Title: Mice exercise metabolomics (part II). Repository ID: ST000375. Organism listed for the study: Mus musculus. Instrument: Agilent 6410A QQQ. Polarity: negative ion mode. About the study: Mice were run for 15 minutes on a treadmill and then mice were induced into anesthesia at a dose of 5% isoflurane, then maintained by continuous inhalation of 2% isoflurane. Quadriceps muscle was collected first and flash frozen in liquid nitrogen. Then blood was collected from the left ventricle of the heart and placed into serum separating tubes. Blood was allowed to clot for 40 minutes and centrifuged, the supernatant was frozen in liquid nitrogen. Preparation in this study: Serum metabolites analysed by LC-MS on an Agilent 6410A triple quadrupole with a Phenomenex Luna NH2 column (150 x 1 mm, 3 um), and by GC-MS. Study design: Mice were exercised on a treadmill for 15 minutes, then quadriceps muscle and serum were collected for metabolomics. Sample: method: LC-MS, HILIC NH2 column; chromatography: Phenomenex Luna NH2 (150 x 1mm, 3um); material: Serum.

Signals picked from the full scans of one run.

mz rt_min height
345.159 4.34 1.9e3
319.059 4.35 6.6e3
198.077 4.35 3.1e3
343.163 4.35 1.9e3
330.058 4.37 2.4e3
259.121 4.37 1.9e3
284.102 4.37 1.9e3
146.083 4.39 6.6e3
315.153 4.39 1.7e3
345.163 4.40 2.4e3
177.043 4.40 2.1e3
209.120 4.40 2.0e3
403.207 4.40 1.8e3
357.192 4.40 1.8e3
215.167 4.42 4.9e3
329.157 4.42 2.2e3
128.037 4.42 1.6e3
221.155 4.44 5.7e3
236.107 4.44 4.3e3
328.139 4.44 2.9e3
473.258 4.44 2.4e3
357.197 4.44 1.8e3
157.046 4.44 1.7e3
219.140 4.44 1.7e3
431.317 4.45 5.4e3
220.136 4.45 4.0e3
318.103 4.45 2.7e3
297.141 4.45 2.3e3
313.237 4.45 1.9e3
477.250 4.45 1.6e3
193.057 4.47 4.3e3
115.071 4.47 3.5e3
311.220 4.47 2.9e3
213.151 4.49 4.6e3
294.121 4.49 4.5e3
157.088 4.49 4.2e3
135.011 4.50 2.4e3
352.222 4.50 2.0e3
180.065 4.50 1.7e3
337.229 4.50 1.6e3
385.182 4.52 4.3e3
127.051 4.52 3.7e3
241.111 4.52 2.4e3
289.130 4.52 1.8e3
226.021 4.54 6.1e3
431.224 4.54 2.2e3
343.174 4.54 1.7e3
215.094 4.55 2.3e3
273.133 4.55 2.2e3
267.128 4.55 2.0e3
277.215 4.57 3.2e3
180.104 4.57 2.8e3
249.153 4.57 2.7e3
291.169 4.59 3.0e3
155.073 4.59 2.5e3
383.167 4.60 2.6e3
359.204 4.60 2.2e3
156.068 4.60 2.0e3
411.207 4.62 2.5e3
201.148 4.62 2.2e3
318.106 4.64 2.9e3
144.066 4.64 1.9e3
196.067 4.65 1.6e3
232.032 4.67 3.7e3
163.079 4.67 3.1e3
256.096 4.67 1.9e3
165.095 4.67 1.8e3
176.048 4.69 4.7e3
373.185 4.69 4.5e3
283.123 4.69 2.0e3
253.127 4.70 2.8e3
291.165 4.70 2.4e3
177.048 4.70 1.8e3
190.055 4.72 3.9e3
289.133 4.72 2.3e3
152.046 4.72 2.2e3
397.227 4.74 4.8e3
183.105 4.74 2.7e3
209.073 4.74 1.7e3
285.050 4.74 1.6e3
397.223 4.75 4.7e3
190.053 4.75 4.0e3
255.132 4.75 2.3e3
333.184 4.75 2.2e3
211.138 4.75 2.1e3
191.111 4.75 1.8e3
1179.738 4.77 5.8e3
487.327 4.77 3.9e3
313.237 4.77 3.9e3
435.229 4.77 1.9e3
353.233 4.77 1.8e3
143.072 4.77 1.8e3
329.164 4.79 2.2e3
1177.723 4.79 2.0e3
276.007 4.79 1.8e3
297.145 4.79 1.8e3
425.188 4.80 5.3e3
243.121 4.80 1.9e3
271.108 4.82 2.2e3
155.107 4.82 1.9e3
403.205 4.82 1.8e3
352.091 4.84 6.4e3
421.183 4.84 5.6e3
213.156 4.84 5.2e3
351.136 4.84 3.7e3
265.151 4.84 3.6e3
303.140 4.84 3.2e3
211.136 4.84 3.1e3
318.111 4.84 2.5e3
342.151 4.84 2.3e3
389.193 4.84 2.3e3
473.280 4.84 1.8e3
167.110 4.85 6.6e3
171.011 4.85 4.9e3
132.048 4.85 3.1e3
301.129 4.85 2.7e3
246.080 4.85 2.3e3
282.046 4.85 1.9e3
376.148 4.87 5.2e3
421.188 4.87 5.1e3
121.105 4.87 3.7e3
375.196 4.87 2.5e3
525.284 4.87 1.8e3
220.120 4.89 3.1e3
1149.690 4.89 2.9e3
273.134 4.89 2.7e3
447.233 4.89 2.2e3
525.292 4.89 1.8e3
349.195 4.89 1.7e3
233.017 4.90 5.1e3
443.281 4.90 3.4e3
155.109 4.90 2.4e3
403.199 4.90 2.0e3
334.155 4.90 1.8e3
207.015 4.92 4.6e3
126.907 4.92 4.5e3
260.029 4.92 3.5e3
345.153 4.92 3.2e3
381.160 4.92 3.2e3
368.167 4.92 2.3e3
419.211 4.92 1.8e3
150.058 4.94 4.9e3
142.070 4.94 3.9e3
311.225 4.94 3.1e3
836.544 4.94 2.6e3
1123.674 4.94 2.3e3
219.000 4.94 2.3e3
834.528 4.94 2.1e3
838.560 4.94 1.8e3
355.137 4.95 5.7e3
341.131 4.95 3.1e3
220.076 4.95 2.2e3
590.266 4.95 2.1e3
415.163 4.97 5.9e3
110.978 4.97 5.8e3
259.122 4.97 4.5e3
432.312 4.97 4.0e3
299.077 4.97 3.5e3
290.163 4.97 3.1e3
556.330 4.97 2.9e3
211.068 4.97 2.6e3
645.309 4.97 2.5e3
371.170 4.97 2.5e3
185.118 4.99 4.3e3
131.065 4.99 3.1e3
157.087 4.99 3.0e3
356.137 4.99 2.9e3
643.297 4.99 2.8e3
345.158 4.99 2.4e3
623.320 4.99 2.0e3
1050.059 4.99 1.9e3
377.058 4.99 1.6e3
386.169 5.00 6.4e3
185.121 5.00 3.9e3
808.514 5.00 3.4e3
375.288 5.00 2.2e3
1167.702 5.00 2.2e3
430.299 5.00 2.2e3
166.085 5.00 2.1e3
313.239 5.00 1.9e3
285.105 5.02 5.9e3
786.532 5.02 3.5e3
374.128 5.02 2.8e3
373.188 5.02 2.6e3
347.176 5.02 2.3e3
375.190 5.02 2.1e3
331.165 5.02 1.9e3
501.278 5.02 1.8e3
315.159 5.02 1.8e3
403.205 5.02 1.7e3
228.000 5.04 2.8e3
389.268 5.04 2.4e3
269.247 5.04 2.3e3
271.102 5.04 2.2e3
755.392 5.04 2.0e3
374.124 5.05 3.5e3
241.107 5.05 3.3e3
280.993 5.05 2.1e3
360.121 5.05 1.6e3
571.294 5.07 6.4e3
